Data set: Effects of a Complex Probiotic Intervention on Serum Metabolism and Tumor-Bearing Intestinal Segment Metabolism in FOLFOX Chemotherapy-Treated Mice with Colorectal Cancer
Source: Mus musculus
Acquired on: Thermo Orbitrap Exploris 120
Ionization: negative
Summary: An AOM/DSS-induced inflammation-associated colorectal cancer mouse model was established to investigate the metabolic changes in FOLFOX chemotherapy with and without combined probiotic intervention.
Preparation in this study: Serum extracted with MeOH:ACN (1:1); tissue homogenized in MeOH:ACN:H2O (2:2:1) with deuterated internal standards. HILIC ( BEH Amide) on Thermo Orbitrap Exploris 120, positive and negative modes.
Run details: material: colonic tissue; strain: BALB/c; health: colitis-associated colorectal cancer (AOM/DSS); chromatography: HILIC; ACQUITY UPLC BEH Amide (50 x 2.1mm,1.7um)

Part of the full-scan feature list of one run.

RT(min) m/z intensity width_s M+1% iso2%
0.30 337.310 1.3e7 3 - -
0.30 362.235 6.9e6 2 - -
0.30 386.236 4.6e6 2 - -
0.30 121.029 2.6e6 5 - -
0.30 144.045 2.0e6 3 - -
0.31 303.231 1.4e9 3 22 2
0.31 327.231 7.1e8 2 23 -
0.31 331.263 1.3e8 3 25 -
0.31 329.247 9.3e7 2 24 -
0.31 153.981 8.6e7 2 - -
0.31 747.515 7.6e7 4 - -
0.31 769.499 5.4e7 2 52 -
0.31 585.486 3.5e7 3 - -
0.31 301.216 3.0e7 4 - -
0.31 187.050 2.3e7 2 12 -
0.31 159.056 1.4e7 3 - -
0.31 605.454 6.1e6 3 - -
0.31 317.211 6.0e6 4 - -
0.31 249.006 4.9e6 2 - -
0.31 250.046 3.3e6 3 - -
0.31 263.022 3.2e6 2 - -
0.31 227.996 2.5e6 3 - -
0.31 248.079 2.4e6 2 - -
0.31 247.027 2.2e6 7 - -
0.31 553.282 2.2e6 3 - -
0.31 429.156 2.0e6 5 - -
0.31 485.270 1.9e6 4 - -
0.31 311.294 1.9e6 4 - -
0.31 429.193 1.9e6 2 - -
0.32 281.247 4.9e8 5 20 2
0.32 279.231 3.5e8 5 20 -
0.32 305.247 2.0e8 4 21 2
0.32 283.263 1.4e8 5 20 -
0.32 256.235 6.1e7 6 - -
0.32 307.263 3.0e7 5 22 -
0.32 309.278 2.2e7 5 17 -
0.32 277.216 1.7e7 7 22 -
0.32 293.174 1.5e7 3 16 -
0.32 537.486 1.1e7 5 32 -
0.32 559.470 8.9e6 6 - -
0.32 269.247 8.0e6 6 - -
0.32 535.471 7.9e6 5 - -
0.32 267.232 6.5e6 5 20 -
0.32 189.066 4.2e6 3 - -
0.32 295.263 3.3e6 5 - -
0.32 533.455 2.4e6 5 36 -
0.32 255.214 2.1e6 6 - -
0.32 669.425 2.0e6 4 - -
0.32 155.020 1.4e6 3 - -
0.33 251.014 3.6e7 5 7 1
0.33 146.965 6.5e6 7 - -
0.33 220.060 4.1e6 3 - -
0.33 363.250 2.1e6 7 36 -
0.33 404.182 1.8e6 4 - -
0.33 361.235 1.5e6 9 - -
0.33 507.258 1.4e6 4 - -
0.33 401.208 1.3e6 4 - -
0.34 520.289 1.7e6 5 26 -
0.36 516.258 6.5e6 5 35 -
0.36 377.235 4.5e6 5 24 -
0.36 399.219 3.1e6 5 24 -
0.36 254.980 3.0e6 2 - -
0.36 375.219 2.7e6 5 - -
0.36 645.424 1.8e6 3 38 -
0.36 279.247 1.4e6 5 - -
0.36 379.250 1.3e6 5 - -
0.37 255.232 3.3e8 6 - -
0.37 253.216 8.7e7 6 17 -
0.37 492.258 1.4e7 5 28 -
0.37 241.216 8.5e6 7 15 -
0.37 223.996 7.8e6 5 7 35
0.37 257.238 4.6e6 5 - -
0.37 511.471 3.7e6 5 39 -
0.37 351.219 3.3e6 6 18 -
0.37 509.455 2.3e6 4 33 -
0.37 421.258 1.3e6 5 - -
0.38 227.201 2.0e7 6 17 -
0.38 160.040 1.2e7 6 10 -
0.38 470.274 6.1e6 5 28 -
0.38 468.258 5.2e6 5 31 -
0.38 444.258 4.6e6 3 30 -
0.38 494.274 2.0e6 5 37 -
0.38 112.954 1.7e6 4 - -
0.38 225.185 1.6e6 4 - -
0.38 472.290 1.5e6 5 36 -
0.38 337.235 1.4e6 8 27 -
0.38 397.257 1.3e6 5 - -
0.38 100.004 1.3e6 9 - -
0.38 442.242 1.2e6 3 - -
0.39 343.226 1.7e7 3 23 -
0.39 127.998 1.4e7 6 4 -
0.39 476.276 7.3e6 11 22 5
0.39 188.019 6.6e6 6 7 -
0.39 508.253 6.6e6 2 - -
0.39 271.227 5.6e6 4 - -
0.39 345.242 3.7e6 3 37 -
0.39 199.169 3.1e6 3 - -
0.39 88.004 3.0e6 6 - -
0.39 116.035 2.7e6 6 - -
0.39 532.253 2.4e6 2 - -
0.39 145.014 2.3e6 8 - -
0.39 373.258 2.2e6 4 32 -
0.39 399.273 2.1e6 4 18 -
0.39 86.024 1.5e6 5 - -
0.40 319.226 8.5e7 3 21 2
0.40 321.242 8.5e6 3 24 -
0.40 190.050 4.6e6 4 8 -
0.40 171.138 4.0e6 3 - -
0.40 317.211 3.1e6 3 - -
0.40 323.258 2.3e6 3 - -
0.40 163.039 2.1e6 3 - -
0.40 177.040 2.0e6 3 - -
0.40 79.957 2.0e6 44 - -
0.40 307.226 1.8e6 4 - -
0.40 309.169 1.5e6 2 - -
0.40 404.203 1.4e6 3 - -
0.40 382.222 1.3e6 3 - -
0.40 484.253 1.3e6 3 - -
0.41 157.123 5.9e7 3 9 -
0.41 295.226 3.4e7 3 20 2
0.41 122.975 3.1e7 38 - -
0.41 747.515 1.8e7 3 - -
0.41 407.255 1.1e7 2 22 -
0.41 297.242 8.2e6 3 19 -
0.41 368.261 6.3e6 2 25 -
0.41 342.245 4.7e6 2 - -
0.41 299.258 4.5e6 3 22 -
0.41 745.499 3.6e6 3 35 -
0.41 124.971 1.4e6 36 - -
0.41 392.097 1.3e6 3 - -
0.42 293.174 2.9e7 3 20 -
0.42 279.195 2.2e7 3 19 -
0.42 129.055 6.5e6 13 - -
0.42 236.104 3.8e6 3 - -
0.42 281.211 3.7e6 3 - -
0.42 221.154 2.5e6 3 - -
0.42 356.170 2.5e6 3 - -
0.42 335.221 1.9e6 5 16 -
0.42 499.216 1.7e6 2 - -
0.42 262.050 1.3e6 3 - -
0.42 269.211 1.3e6 4 - -
0.43 268.030 1.7e7 3 9 -
0.43 158.201 8.8e6 3 10 -
0.43 173.008 6.5e6 3 - -
0.43 205.034 5.8e6 3 9 -
0.43 236.004 5.4e6 3 - -
0.43 143.107 4.5e6 3 8 -
0.43 241.011 4.1e6 3 8 30
0.43 359.221 2.8e6 4 23 -
0.43 99.008 2.5e6 11 - -
0.43 112.987 1.9e6 3 - -
0.43 129.019 1.7e6 9 - -
0.43 239.164 1.6e6 3 - -
0.43 142.998 1.5e6 3 - -
0.45 80.916 7.4e6 3 - -
0.45 78.919 7.0e6 3 - -
0.45 435.286 4.5e6 3 23 -
0.45 340.117 4.1e6 3 12 -
0.45 277.121 2.7e6 3 - -
0.45 121.040 1.6e6 3 - -
0.45 286.958 1.5e6 3 - -
0.45 284.960 1.5e6 3 - -
0.45 267.195 1.5e6 5 18 -
0.47 409.271 4.9e6 3 21 -
0.47 892.605 1.6e6 4 57 -
0.47 213.149 1.5e6 4 - -
0.48 868.604 7.3e6 5 53 -
0.48 871.578 2.5e6 4 41 18
0.48 867.592 1.4e6 4 - -
0.49 843.548 2.2e6 4 48 -
0.49 129.091 2.1e6 3 - -
0.50 351.216 1.4e7 3 22 2
0.50 414.211 1.2e7 3 19 2
0.50 89.024 1.1e7 2 10 -
0.50 125.035 4.4e6 3 - -
0.50 333.206 3.5e6 4 21 -
0.51 970.562 2.9e6 5 51 -
0.52 189.003 2.8e7 3 7 2
0.52 117.019 2.4e7 4 4 -
0.52 379.013 2.2e7 3 13 -
0.52 161.008 9.9e6 4 5 -
0.52 71.014 9.2e6 4 - -
0.52 312.986 3.9e6 3 8 -
0.52 666.287 2.3e6 3 35 -
0.52 998.593 1.5e6 5 57 29
0.53 196.010 6.8e6 9 7 -
0.55 115.076 2.7e6 3 - -
0.55 248.079 2.6e6 4 28 -
0.55 147.029 1.4e6 3 - -
0.57 111.019 2.9e8 3 4 -
0.57 112.017 1.9e6 4 - -
0.58 920.608 3.0e6 3 54 -
0.59 772.525 1.7e7 3 49 -
0.59 868.603 1.4e7 3 52 18
0.59 866.588 6.0e6 3 48 -
0.59 892.605 2.5e6 4 49 -
0.59 824.577 2.5e6 3 44 -
0.59 115.040 2.4e6 17 - -
0.59 852.609 1.9e6 3 59 25
0.60 746.509 4.5e7 3 46 -
0.60 748.524 4.0e7 3 47 -
0.60 840.572 2.0e7 4 53 -
0.60 750.540 1.8e7 3 45 15
0.60 774.539 9.7e6 3 45 -
0.60 149.060 8.6e6 3 9 -
0.60 864.572 4.9e6 3 51 -
0.60 776.554 4.0e6 3 44 -
0.60 770.510 3.4e6 3 56 -
0.60 82.946 2.2e6 3 - -
0.60 241.082 2.0e6 3 - -
0.60 479.276 2.0e6 11 27 7
0.60 778.571 1.7e6 3 40 16
0.60 826.595 1.7e6 3 48 -
0.60 736.525 1.7e6 3 30 -
0.60 83.170 1.6e6 3 - -
0.61 722.509 5.0e7 3 44 15
0.61 790.534 6.5e6 2 52 23
0.61 788.519 5.1e6 3 47 -
0.61 557.286 2.8e6 4 30 -
0.61 559.302 2.5e6 3 30 8
0.61 720.494 2.4e6 3 54 -
0.61 165.055 1.8e6 4 8 -
0.62 766.535 1.5e7 5 45 14
0.62 762.504 1.2e7 4 46 -
0.62 764.519 9.8e6 5 46 -
0.62 555.270 9.5e6 5 34 -
0.62 844.603 6.7e6 5 46 27
0.62 531.270 4.4e6 4 28 -
0.62 353.232 2.8e6 7 21 -
0.62 333.205 2.8e6 6 - -
0.62 726.540 2.5e6 5 43 19
0.62 804.610 1.6e6 5 52 -
0.63 818.588 1.6e7 7 46 13
0.63 816.572 1.5e7 7 49 -
0.63 738.504 7.5e6 5 44 -
0.63 700.525 2.7e6 5 44 24
0.63 814.557 1.8e6 7 48 -
0.63 698.510 1.7e6 5 34 -
0.63 166.050 1.5e6 4 - -
0.63 736.489 1.4e6 4 44 -
0.63 533.286 1.3e6 5 28 -
0.64 509.286 1.2e7 5 28 -
0.65 507.270 7.6e6 4 26 -
0.65 740.519 3.6e6 5 38 -
0.65 742.536 2.9e6 5 44 26
0.65 140.986 1.9e6 35 - -
0.65 315.195 1.5e6 6 22 -
0.65 171.102 1.5e6 4 12 -
0.65 329.232 1.4e6 4 20 -
0.66 351.216 1.8e7 5 20 -
0.66 414.211 1.1e7 4 22 -
0.66 790.559 7.6e6 6 46 -
0.66 792.573 4.1e6 6 42 -
0.66 121.029 3.4e6 4 8 -
0.66 714.505 2.3e6 6 45 -
0.66 716.520 1.4e6 6 41 12
0.68 159.102 1.7e6 5 8 -
0.70 102.019 3.5e6 3 - -
0.70 764.543 1.9e6 5 45 -
0.70 227.066 1.8e6 4 11 -
0.70 821.561 1.2e6 12 - -
0.71 87.008 8.6e6 2 - -
0.72 180.033 8.3e6 5 5 5
0.72 389.268 2.0e6 3 29 -
0.73 137.986 7.0e6 3 - -
0.73 511.302 1.2e6 9 26 -
0.74 367.098 3.3e6 7 13 -
0.75 87.008 7.0e7 7 3 1
0.75 278.050 7.7e6 6 10 2
0.75 242.175 4.5e6 3 14 -
0.75 261.024 3.0e6 7 10 -
0.75 91.055 1.3e6 5 - -
0.76 142.998 2.7e6 15 - -
0.77 137.986 1.5e7 3 2 5
0.77 253.030 1.4e7 18 7 -
0.77 102.019 5.2e6 11 3 -
0.77 279.035 3.9e6 9 10 2
0.77 94.980 2.3e6 21 - -
0.77 112.988 1.5e6 21 - -
0.79 190.035 1.0e7 17 7 1
0.79 236.004 9.0e6 21 7 4
0.79 364.050 3.0e6 14 14 -
0.79 381.077 2.7e6 11 15 4
0.79 147.029 1.9e6 21 6 -
0.81 391.284 2.1e6 5 26 -
0.83 483.271 1.2e7 10 26 5
0.83 233.029 3.0e6 20 9 -
0.84 129.019 5.0e6 21 6 -
0.84 87.045 3.4e6 2 - -
0.85 197.031 2.3e7 4 7 1
0.85 165.005 1.3e6 4 - -
0.86 254.014 2.8e7 19 - -
0.86 99.008 4.3e6 23 - -
0.86 111.008 1.7e6 23 - -
0.90 255.018 1.8e6 19 - -
0.90 257.077 1.3e6 5 11 -
0.91 205.028 1.8e6 23 - -
0.93 87.008 1.4e7 9 - -
0.95 391.284 1.4e7 8 26 4
0.95 487.271 1.7e6 8 32 -
0.97 141.016 5.9e6 5 - -
0.99 383.242 3.4e6 7 24 3
1.00 202.071 2.6e6 4 9 -
1.00 156.990 2.2e6 18 - -
1.00 155.001 1.5e6 25 - -
1.00 177.040 1.2e6 11 7 -
1.01 217.002 1.3e6 17 - -
1.02 146.965 3.5e6 13 - -
1.02 116.928 2.0e6 25 - -
1.05 124.991 2.5e6 3 3 -
1.05 149.045 1.8e6 5 - -
1.08 226.011 2.0e7 6 6 31
1.08 119.946 2.6e6 3 - -
1.08 209.948 2.0e6 5 12 15
1.09 427.260 1.2e7 4 25 30
1.09 300.038 7.1e6 7 8 5
1.09 185.021 6.5e6 5 6 31
1.09 419.219 2.6e6 4 23 29
1.10 94.925 3.9e6 3 - -
1.11 306.056 1.3e7 5 10 2
1.12 279.037 2.3e8 5 10 31
1.12 243.061 3.9e7 5 10 1
1.22 281.053 3.0e6 4 9 34
1.23 171.007 7.0e7 6 5 33
1.23 226.995 6.4e7 10 7 32
1.23 208.985 2.2e7 7 6 32
1.23 142.998 7.8e6 7 6 -
1.23 99.008 3.5e6 11 5 -
1.23 223.996 1.6e6 7 8 35
1.24 135.030 2.6e8 6 5 -
1.24 213.016 1.0e7 7 6 31
1.24 136.028 3.3e6 6 6 -
1.25 302.065 1.4e7 6 11 34
1.27 166.017 5.4e7 5 4 4
1.29 178.017 1.7e7 5 6 4
1.29 152.002 1.7e7 3 3 5
1.29 173.986 5.2e6 2 - -
1.29 196.028 4.0e6 3 8 15
1.29 129.996 1.3e6 2 - -
1.30 237.090 3.6e7 3 8 4
1.30 92.928 7.9e6 11 - -
1.30 94.925 5.4e6 11 - -
1.30 181.000 2.7e6 10 6 -
1.30 311.221 2.6e6 7 19 -
1.30 255.047 2.3e6 2 - -
1.30 389.208 2.1e6 6 25 40
1.30 295.049 1.8e6 2 15 38
1.30 221.029 1.5e6 4 - -
1.30 71.014 1.4e6 7 - -
1.30 311.023 1.4e6 2 - -
1.31 122.975 1.0e7 9 - -
1.31 134.894 5.8e6 11 - -
1.31 108.901 5.8e6 5 - -
1.31 110.898 4.0e6 5 - -
1.31 119.976 2.5e6 14 - -
1.31 208.028 2.0e6 15 - -
1.31 300.073 1.5e6 11 16 -
1.32 306.057 4.4e6 6 9 -
1.33 119.946 3.2e6 23 - -
1.33 253.030 2.1e6 25 11 -
1.33 136.891 1.9e6 17 - -
1.34 236.004 3.0e6 21 6 -
1.34 202.108 2.4e6 4 11 -
1.35 117.055 6.5e6 4 5 -
1.35 135.920 1.3e6 17 - -
1.36 103.035 1.3e7 4 - -
1.36 514.282 4.6e6 5 31 5
1.36 229.047 3.8e6 5 9 32
1.37 253.092 2.8e6 5 10 -
1.39 181.036 2.3e6 4 7 -
1.39 99.008 1.9e6 26 - -
1.40 254.014 8.7e6 25 7 2
1.42 209.031 4.9e6 5 7 -
1.43 167.020 7.0e6 6 5 -
1.43 141.016 4.0e6 7 - -
1.43 87.008 3.2e6 41 - -
1.43 103.039 2.5e6 6 5 -
1.44 117.019 1.7e6 37 - -
1.44 220.064 1.5e6 3 12 -
1.47 245.011 2.5e7 5 10 4
1.47 157.036 1.6e7 5 4 -
1.47 196.047 5.1e6 4 7 -
1.47 266.993 2.9e6 5 9 5
1.47 282.967 1.9e6 5 11 9
1.47 164.021 1.4e6 4 - -
1.51 141.016 4.7e6 5 - -
1.51 116.928 1.9e6 31 - -
1.52 102.038 5.0e6 33 - -
1.52 209.948 3.3e6 16 12 14
1.53 103.035 2.7e7 10 - -
1.53 146.965 5.5e6 23 - -
1.54 98.024 6.5e7 20 4 -
1.56 139.984 5.5e6 4 - -
1.59 407.279 1.7e6 7 27 4
1.60 183.082 1.5e7 4 10 -
1.60 467.300 2.4e6 7 29 4
1.60 178.050 1.7e6 5 - -
1.60 223.075 1.6e6 5 6 7
1.64 141.016 6.2e6 8 - -
1.65 117.055 3.3e6 5 6 -
